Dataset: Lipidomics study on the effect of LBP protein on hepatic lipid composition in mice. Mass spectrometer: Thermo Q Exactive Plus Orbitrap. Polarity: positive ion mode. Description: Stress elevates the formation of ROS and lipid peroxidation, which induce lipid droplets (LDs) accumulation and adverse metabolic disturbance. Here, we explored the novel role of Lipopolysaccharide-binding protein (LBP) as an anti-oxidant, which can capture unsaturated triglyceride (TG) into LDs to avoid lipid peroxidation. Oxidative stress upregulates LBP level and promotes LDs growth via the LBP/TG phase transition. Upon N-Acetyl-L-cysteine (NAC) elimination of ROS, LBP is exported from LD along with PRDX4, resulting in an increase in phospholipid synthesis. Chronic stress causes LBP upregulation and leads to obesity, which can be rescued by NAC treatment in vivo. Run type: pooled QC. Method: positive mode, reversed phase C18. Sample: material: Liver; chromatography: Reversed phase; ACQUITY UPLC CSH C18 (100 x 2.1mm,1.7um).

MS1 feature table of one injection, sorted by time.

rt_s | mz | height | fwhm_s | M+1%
788 | 208.557 | 1.9e6 | 6 | 23
788 | 1294.370 | 1.7e6 | 6 | 121
788 | 208.064 | 1.6e6 | 6 | -
788 | 874.270 | 1.4e6 | 6 | 71
788 | 208.314 | 1.2e6 | 6 | -
788 | 834.336 | 1.2e6 | 5 | -
788 | 208.564 | 1.0e6 | 6 | -
788 | 622.617 | 9.5e5 | 6 | 56
788 | 301.542 | 6.5e5 | 8 | -
788 | 467.375 | 6.5e5 | 13 | 39
788 | 850.752 | 6.0e5 | 13 | 66
788 | 836.663 | 5.0e5 | 8 | -
788 | 1044.761 | 3.5e5 | 25 | -
788 | 268.980 | 3.3e5 | 5 | -
789 | 831.672 | 1.4e6 | 16 | 66
789 | 873.271 | 1.2e6 | 6 | -
789 | 548.461 | 8.1e5 | 8 | 53
789 | 653.552 | 7.4e5 | 5 | -
789 | 213.165 | 3.5e5 | 5 | -
791 | 680.587 | 3.5e6 | 7 | 49
791 | 685.542 | 2.3e6 | 7 | 37
791 | 708.618 | 1.3e6 | 7 | 41
791 | 836.737 | 8.7e5 | 13 | 66
791 | 852.689 | 6.9e5 | 7 | 64
791 | 701.516 | 5.0e5 | 5 | -
791 | 854.747 | 4.4e5 | 14 | 55
791 | 630.583 | 3.6e5 | 5 | -
792 | 596.601 | 1.5e6 | 7 | 45
792 | 618.583 | 9.5e5 | 7 | 40
792 | 719.563 | 7.9e5 | 5 | 45
792 | 714.608 | 6.3e5 | 4 | 51
793 | 596.547 | 1.1e6 | 7 | 39
793 | 226.953 | 6.8e5 | 25 | -
793 | 288.923 | 6.7e5 | 25 | -
793 | 918.700 | 5.6e5 | 7 | 63
793 | 856.683 | 4.4e5 | 5 | -
793 | 808.676 | 4.0e5 | 11 | -
793 | 807.688 | 3.9e5 | 8 | -
795 | 666.644 | 2.7e6 | 8 | 48
795 | 688.626 | 1.8e6 | 9 | 51
795 | 695.563 | 1.8e6 | 7 | 47
795 | 690.607 | 1.5e6 | 7 | 53
795 | 706.602 | 1.2e6 | 7 | 51
795 | 820.668 | 1.1e6 | 7 | -
795 | 493.391 | 7.5e5 | 14 | 37
795 | 798.685 | 7.5e5 | 7 | -
795 | 711.561 | 6.6e5 | 7 | 33
795 | 874.790 | 5.4e5 | 7 | -
795 | 734.634 | 4.0e5 | 5 | 52
795 | 852.805 | 3.9e5 | 5 | -
796 | 797.631 | 4.6e6 | 12 | 52
796 | 792.675 | 3.7e6 | 13 | 69
796 | 820.707 | 1.4e6 | 13 | 57
796 | 813.604 | 9.9e5 | 12 | 50
796 | 624.633 | 8.3e5 | 8 | 41
796 | 648.633 | 6.5e5 | 7 | 47
796 | 657.549 | 6.3e5 | 7 | -
796 | 857.688 | 6.1e5 | 13 | 47
796 | 652.592 | 4.2e5 | 8 | -
796 | 786.687 | 3.8e5 | 7 | -
796 | 819.688 | 3.6e5 | 11 | -
796 | 670.614 | 3.5e5 | 7 | 65
797 | 634.617 | 1.1e7 | 7 | 48
797 | 508.548 | 1.1e7 | 7 | 37
797 | 616.606 | 4.4e6 | 7 | 44
797 | 669.547 | 1.4e6 | 7 | 45
797 | 664.591 | 9.0e5 | 7 | 46
797 | 672.573 | 7.5e5 | 7 | 50
797 | 530.530 | 5.2e5 | 7 | -
797 | 735.738 | 5.0e5 | 7 | -
797 | 721.722 | 4.7e5 | 7 | 64
797 | 758.610 | 4.2e5 | 9 | 42
797 | 678.655 | 3.5e5 | 5 | -
798 | 640.628 | 3.4e6 | 7 | 43
798 | 662.609 | 2.2e6 | 7 | 46
798 | 595.654 | 1.4e6 | 7 | 40
798 | 609.669 | 1.3e6 | 7 | 38
798 | 552.586 | 3.9e5 | 7 | -
800 | 267.212 | 2.2e6 | 7 | 24
800 | 1114.361 | 9.3e5 | 5 | 97
800 | 522.446 | 6.1e5 | 7 | -
800 | 1051.732 | 3.8e5 | 7 | -
801 | 590.590 | 5.8e6 | 7 | 47
801 | 548.543 | 4.7e6 | 7 | 38
801 | 746.635 | 3.4e5 | 9 | 42
803 | 695.706 | 8.5e5 | 7 | 47
803 | 709.722 | 7.7e5 | 7 | 63
803 | 652.639 | 6.6e5 | 5 | 28
803 | 647.561 | 6.6e5 | 7 | -
803 | 808.626 | 4.2e5 | 5 | 48
803 | 846.689 | 3.4e5 | 16 | -
804 | 876.807 | 3.8e5 | 7 | -
805 | 820.668 | 1.1e7 | 5 | 53
805 | 798.686 | 8.8e6 | 5 | 54
805 | 830.712 | 1.9e6 | 5 | 44
805 | 780.675 | 1.6e6 | 5 | 53
805 | 818.667 | 1.6e6 | 7 | 48
805 | 852.694 | 1.3e6 | 7 | 55
805 | 870.699 | 7.6e5 | 8 | 54
805 | 836.642 | 7.1e5 | 5 | -
